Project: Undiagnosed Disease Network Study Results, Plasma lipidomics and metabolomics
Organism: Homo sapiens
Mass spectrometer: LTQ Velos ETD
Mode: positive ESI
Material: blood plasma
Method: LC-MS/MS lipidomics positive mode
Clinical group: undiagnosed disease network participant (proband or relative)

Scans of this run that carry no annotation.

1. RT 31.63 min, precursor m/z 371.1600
147.0284[18], 239.0239[10], 241.1546[7], 255.1866[7], 259.1975[28], 260.3152[7], 283.1212[14], 289.0311[8], 297.2009[9], 311.2251[12], 313.2293[12], 353.2626[32], 354.1851[6], 355.0940[100]

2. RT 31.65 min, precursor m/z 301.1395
137.0750[2], 171.0851[1], 187.0173[5], 205.2161[1], 222.0017[4], 226.0276[3], 239.1833[2], 241.2113[4], 242.1840[2], 245.0846[6], 259.1920[2], 283.1263[4], 284.2354[2], 301.1375[100]

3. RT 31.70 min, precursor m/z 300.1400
100.9807[11], 114.1067[30], 146.1345[14], 183.0530[8], 196.9026[8], 212.0730[16], 226.2311[24], 240.1266[78], 254.1132[27], 255.1440[17], 261.9356[27], 264.9193[32], 282.1891[55], 283.0650[100]

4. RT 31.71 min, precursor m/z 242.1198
98.0395[11], 158.0240[8], 169.1298[17], 181.9017[100], 182.9944[21], 184.0927[8], 196.1078[15], 197.2166[8], 199.1936[9], 200.1021[21], 206.0851[9], 223.1180[11], 224.1827[49], 225.2126[30]

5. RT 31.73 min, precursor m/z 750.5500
420.2149[27], 476.3551[29], 626.6087[32], 662.6387[28], 663.4974[48], 665.0022[99], 690.4810[81], 691.3295[50], 692.3401[100], 715.4991[41], 716.7465[28], 731.6769[37], 732.3939[71], 733.5035[64]

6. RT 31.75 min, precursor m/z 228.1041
100.0156[19], 166.8191[14], 167.9944[72], 169.1758[29], 170.0121[59], 175.0286[40], 182.1208[64], 186.1028[45], 187.0322[65], 192.1477[76], 193.1301[52], 200.0696[31], 210.1143[100], 211.0866[76]

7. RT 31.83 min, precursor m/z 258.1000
98.1008[5], 128.1143[7], 167.9848[7], 170.1217[7], 177.0965[10], 198.1714[8], 201.0369[6], 212.1989[5], 213.1355[14], 216.2213[21], 222.2243[7], 223.2028[17], 240.0910[69], 241.2122[100]

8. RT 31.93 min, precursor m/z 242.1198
98.0540[7], 140.0861[8], 142.0504[12], 153.9761[6], 168.2053[15], 169.1168[29], 182.0262[100], 183.2140[22], 196.1262[11], 200.0593[9], 206.1230[7], 223.1131[12], 224.1324[61], 225.1381[30]

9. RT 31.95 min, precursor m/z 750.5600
578.2931[9], 614.2136[11], 649.3247[8], 663.4673[18], 664.9347[9], 690.3994[31], 691.3215[10], 692.3674[26], 714.6239[15], 715.4604[20], 731.7032[15], 732.4858[42], 733.4603[17], 750.5685[100]

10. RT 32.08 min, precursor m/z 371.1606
128.9333[11], 146.9544[11], 241.0703[9], 244.2488[8], 259.1923[26], 268.1980[10], 283.0561[10], 288.9382[10], 311.1100[12], 313.1599[10], 325.1826[9], 353.0894[39], 354.2004[9], 355.0384[100]

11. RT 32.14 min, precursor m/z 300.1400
134.0376[12], 152.1798[11], 162.0182[20], 200.0805[13], 210.0992[9], 225.1658[12], 240.1461[18], 242.1781[33], 245.1037[12], 254.1896[31], 258.0629[14], 258.7927[9], 282.1619[42], 283.2045[100]

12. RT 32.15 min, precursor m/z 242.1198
81.0047[5], 98.0772[10], 142.1113[6], 169.1622[25], 181.9943[100], 183.0792[15], 184.2328[13], 187.9911[4], 199.0623[5], 200.0231[12], 206.1232[14], 223.2809[12], 224.1475[45], 225.0780[21]
